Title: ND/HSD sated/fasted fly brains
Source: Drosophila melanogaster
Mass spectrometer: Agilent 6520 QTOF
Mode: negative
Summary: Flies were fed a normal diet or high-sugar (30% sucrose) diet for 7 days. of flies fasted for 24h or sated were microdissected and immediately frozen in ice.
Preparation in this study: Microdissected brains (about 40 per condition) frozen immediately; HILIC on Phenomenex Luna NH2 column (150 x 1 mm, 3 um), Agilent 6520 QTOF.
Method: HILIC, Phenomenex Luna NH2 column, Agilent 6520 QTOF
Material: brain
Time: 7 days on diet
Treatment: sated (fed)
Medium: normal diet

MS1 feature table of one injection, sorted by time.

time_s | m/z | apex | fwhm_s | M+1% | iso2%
1155 | 316.862 | 7.4e2 | 20 | - | -
1156 | 296.921 | 1.9e3 | 18 | - | -
1156 | 308.883 | 1.3e3 | 12 | - | -
1156 | 214.922 | 1.0e3 | 30 | - | -
1156 | 196.921 | 9.4e2 | 14 | - | -
1156 | 116.966 | 7.9e2 | 16 | - | -
1156 | 270.927 | 6.8e2 | 17 | - | -
1157 | 155.946 | 1.4e3 | 7 | - | -
1157 | 374.894 | 1.2e3 | 15 | - | -
1157 | 122.034 | 1.1e3 | 9 | - | -
1157 | 150.935 | 1.1e3 | 9 | - | -
1157 | 412.307 | 9.9e2 | 14 | - | -
1157 | 218.908 | 8.0e2 | 8 | - | -
1157 | 510.277 | 7.8e2 | 5 | - | -
1158 | 308.880 | 1.2e3 | 16 | - | -
1158 | 255.232 | 1.1e3 | 20 | - | -
1159 | 233.925 | 1.3e3 | 29 | - | -
1159 | 278.911 | 1.0e3 | 15 | - | -
1159 | 338.898 | 8.8e2 | 14 | - | -
1162 | 350.840 | 2.0e3 | 20 | - | -
1164 | 1000.924 | 1.1e3 | 56 | - | -
1165 | 452.871 | 9.4e2 | 13 | - | -
1168 | 434.861 | 8.3e2 | 8 | - | -
1169 | 350.837 | 1.6e3 | 5 | - | -
1169 | 335.899 | 1.5e3 | 9 | - | -
1169 | 434.865 | 1.2e3 | 25 | - | -
1169 | 338.895 | 1.1e3 | 10 | - | -
1169 | 350.888 | 8.4e2 | 13 | - | -
1169 | 278.910 | 7.2e2 | 7 | - | -
1169 | 257.925 | 6.9e2 | 30 | - | -
1170 | 370.869 | 1.6e3 | 10 | 28 | -
1170 | 440.872 | 1.1e3 | 33 | 32 | -
1170 | 395.866 | 7.5e2 | 21 | - | -
1171 | 352.856 | 1.9e3 | 11 | 26 | -
1171 | 474.841 | 1.4e3 | 7 | - | -
1171 | 414.869 | 7.7e2 | 9 | - | -
1172 | 310.902 | 2.0e3 | 27 | - | -
1172 | 337.897 | 1.7e3 | 15 | - | -
1172 | 408.871 | 1.5e3 | 15 | - | -
1172 | 422.956 | 1.5e3 | 7 | - | -
1172 | 198.953 | 1.2e3 | 7 | - | -
1172 | 456.831 | 8.7e2 | 6 | - | -
1172 | 518.848 | 8.3e2 | 24 | - | -
1172 | 578.815 | 6.9e2 | 14 | - | -
1172 | 439.874 | 6.7e2 | 12 | - | -
1173 | 287.954 | 1.5e3 | 5 | - | -
1173 | 408.864 | 8.8e2 | 12 | - | -
1173 | 192.905 | 8.2e2 | 10 | - | -
1173 | 457.052 | 7.4e2 | 6 | - | -
1173 | 236.987 | 7.0e2 | 9 | - | -
1174 | 406.021 | 1.4e3 | 5 | - | -
1174 | 517.026 | 1.2e3 | 4 | - | -
1174 | 579.981 | 1.2e3 | 5 | - | -
1174 | 275.091 | 1.2e3 | 7 | - | -
1174 | 399.029 | 7.2e2 | 4 | - | -
1175 | 384.012 | 2.3e3 | 7 | - | -
1175 | 312.891 | 1.9e3 | 10 | - | -
1175 | 784.147 | 1.1e3 | 6 | - | -
1176 | 466.011 | 2.1e3 | 9 | - | -
1176 | 708.135 | 1.8e3 | 5 | - | -
1176 | 481.986 | 1.7e3 | 6 | - | -
1176 | 365.164 | 1.6e3 | 9 | - | -
1176 | 503.995 | 1.1e3 | 7 | - | -
1176 | 134.049 | 1.1e3 | 7 | - | -
1176 | 329.028 | 1.0e3 | 20 | - | -
1176 | 664.118 | 6.9e2 | 4 | - | -
1177 | 211.002 | 9.6e2 | 8 | - | -
1178 | 112.938 | 1.8e3 | 8 | - | -
1178 | 248.972 | 1.2e3 | 9 | - | -
1178 | 512.081 | 1.1e3 | 7 | - | -
1178 | 114.928 | 7.4e2 | 14 | - | -
1180 | 323.028 | 8.8e2 | 12 | - | -
1180 | 78.043 | 8.7e2 | 14 | - | -
1180 | 118.952 | 7.2e2 | 22 | - | -
1181 | 353.029 | 1.5e3 | 7 | - | -
1182 | 202.977 | 1.4e3 | 12 | - | -
1183 | 300.948 | 1.1e3 | 9 | - | -
1184 | 78.960 | 1.7e3 | 31 | - | -
1184 | 232.909 | 1.7e3 | 6 | - | -
1184 | 198.918 | 1.3e3 | 18 | - | -
1184 | 336.887 | 1.0e3 | 9 | - | -
1185 | 284.978 | 2.2e3 | 12 | - | -
1186 | 236.904 | 1.7e3 | 21 | - | -
1186 | 202.974 | 1.7e3 | 19 | - | -
1186 | 175.945 | 8.3e2 | 6 | - | -
1187 | 256.894 | 1.1e3 | 6 | - | -
1188 | 196.928 | 1.1e3 | 40 | - | -
1188 | 214.939 | 1.0e3 | 10 | - | -
1188 | 352.860 | 9.8e2 | 13 | - | -
1188 | 276.896 | 8.1e2 | 17 | - | -
1189 | 96.968 | 1.1e3 | 20 | - | -
1190 | 334.875 | 1.3e3 | 20 | - | -
1191 | 284.981 | 1.3e3 | 6 | - | -
1192 | 272.871 | 1.9e3 | 20 | - | -
1192 | 314.887 | 1.7e3 | 12 | - | -
1193 | 1002.921 | 1.2e3 | 73 | - | -
1193 | 1000.926 | 1.1e3 | 81 | - | -
1193 | 956.982 | 7.6e2 | 19 | - | -
1193 | 255.230 | 7.6e2 | 15 | - | -
1193 | 291.029 | 7.6e2 | 20 | - | -
1193 | 356.855 | 7.4e2 | 16 | - | -
1194 | 350.848 | 1.1e3 | 21 | - | -
1194 | 432.823 | 9.0e2 | 29 | - | -
1194 | 274.894 | 8.3e2 | 22 | - | -
1195 | 348.904 | 1.1e3 | 13 | - | -
1195 | 256.897 | 1.1e3 | 35 | - | -
1195 | 296.875 | 9.5e2 | 10 | - | -
1195 | 260.912 | 7.7e2 | 14 | - | -
1196 | 330.899 | 2.1e3 | 11 | - | -
1196 | 294.884 | 2.0e3 | 17 | - | -
1196 | 156.942 | 1.3e3 | 31 | - | -
1196 | 476.833 | 1.2e3 | 12 | - | -
1196 | 434.818 | 9.1e2 | 9 | - | -
1196 | 416.862 | 8.3e2 | 9 | - | -
1196 | 392.852 | 7.6e2 | 13 | - | -
1197 | 338.888 | 1.7e3 | 10 | - | -
1198 | 372.858 | 2.1e3 | 11 | - | -
1198 | 336.895 | 1.8e3 | 12 | - | -
1198 | 408.877 | 1.1e3 | 9 | - | -
1198 | 396.861 | 9.5e2 | 10 | - | -
1198 | 337.892 | 9.4e2 | 10 | - | -
1198 | 426.880 | 8.6e2 | 12 | - | -
1198 | 450.835 | 7.7e2 | 13 | - | -
1198 | 145.101 | 6.7e2 | 11 | - | -
1199 | 278.921 | 8.6e2 | 15 | - | -
1200 | 354.854 | 7.5e2 | 40 | - | -
1201 | 218.015 | 8.2e2 | 9 | - | -
1202 | 187.000 | 2.2e3 | 11 | - | -
1202 | 270.880 | 8.4e2 | 14 | - | -
1203 | 115.004 | 9.2e2 | 9 | - | -
1204 | 346.055 | 1.2e3 | 15 | - | -
1207 | 604.071 | 7.6e2 | 7 | - | -
1208 | 176.981 | 7.0e2 | 20 | - | -
1208 | 967.991 | 6.7e2 | 6 | - | -
1213 | 259.920 | 7.8e2 | 13 | - | -
1214 | 257.922 | 8.3e2 | 13 | - | -
1215 | 187.001 | 9.5e2 | 7 | - | -
1215 | 248.973 | 9.5e2 | 12 | - | -
1216 | 252.924 | 2.1e3 | 21 | - | -
1216 | 257.926 | 8.5e2 | 10 | - | -
1217 | 294.884 | 1.8e3 | 12 | - | -
1217 | 248.977 | 9.5e2 | 10 | - | -
1217 | 173.110 | 6.7e2 | 39 | - | -
1218 | 305.070 | 2.1e3 | 10 | 31 | -
1218 | 518.854 | 6.7e2 | 13 | - | -
1219 | 649.099 | 1.9e3 | 9 | - | -
1219 | 306.073 | 1.5e3 | 17 | - | -
1219 | 198.953 | 7.6e2 | 5 | - | -
1220 | 633.127 | 2.2e3 | 9 | 23 | -
1220 | 116.929 | 2.0e3 | 11 | - | -
1220 | 176.895 | 1.9e3 | 10 | - | -
1220 | 270.886 | 1.7e3 | 8 | - | -
1220 | 195.906 | 1.6e3 | 7 | - | -
1220 | 397.868 | 1.0e3 | 11 | - | -
1220 | 181.012 | 8.4e2 | 4 | - | -
1221 | 428.838 | 1.5e3 | 10 | 30 | -
1221 | 196.909 | 1.5e3 | 10 | - | -
1221 | 137.024 | 7.9e2 | 9 | - | -
1221 | 145.097 | 7.0e2 | 21 | - | -
1221 | 416.868 | 6.7e2 | 17 | - | -
1223 | 996.011 | 1.2e3 | 214 | - | -
1224 | 181.015 | 8.7e2 | 6 | - | -
1225 | 274.884 | 1.7e3 | 8 | - | -
1225 | 644.120 | 1.2e3 | 11 | - | -
1225 | 138.941 | 1.2e3 | 17 | - | -
1226 | 645.113 | 1.1e3 | 8 | - | -
1226 | 475.842 | 9.6e2 | 18 | - | -
1226 | 254.911 | 8.2e2 | 25 | - | -
1226 | 494.940 | 8.0e2 | 21 | - | -
1227 | 352.858 | 2.2e3 | 56 | - | -
1227 | 270.882 | 1.7e3 | 27 | - | -
1227 | 176.932 | 1.1e3 | 6 | - | -
1227 | 293.893 | 8.6e2 | 20 | - | -
1227 | 691.977 | 7.3e2 | 45 | - | -
1228 | 186.997 | 9.5e2 | 19 | - | -
1228 | 416.959 | 7.9e2 | 26 | - | -
1228 | 1041.034 | 6.9e2 | 7 | - | -
1229 | 338.894 | 1.7e3 | 38 | - | -
1229 | 192.905 | 1.6e3 | 26 | - | -
1230 | 414.870 | 8.2e2 | 20 | - | -
1233 | 214.916 | 9.1e2 | 14 | - | -
1233 | 518.007 | 7.5e2 | 9 | - | -
1234 | 400.005 | 1.1e3 | 9 | - | -
1234 | 176.928 | 1.1e3 | 6 | - | -
1234 | 385.031 | 6.8e2 | 11 | - | -
1235 | 370.020 | 1.3e3 | 11 | - | -
1235 | 212.910 | 9.9e2 | 26 | - | -
1235 | 440.030 | 9.3e2 | 7 | - | -
1236 | 335.901 | 1.8e3 | 30 | - | -
1236 | 306.077 | 1.3e3 | 43 | - | -
1236 | 440.026 | 9.5e2 | 6 | - | -
1237 | 384.031 | 1.1e3 | 9 | - | -
1237 | 288.912 | 8.1e2 | 9 | - | -
1237 | 171.139 | 6.8e2 | 59 | - | -
1238 | 416.965 | 7.5e2 | 9 | - | -
1239 | 318.884 | 6.7e2 | 5 | - | -
1240 | 288.907 | 8.7e2 | 9 | - | -
1240 | 494.939 | 8.4e2 | 22 | - | -
1241 | 194.929 | 2.2e3 | 8 | - | -
1246 | 1002.928 | 9.4e2 | 16 | - | -
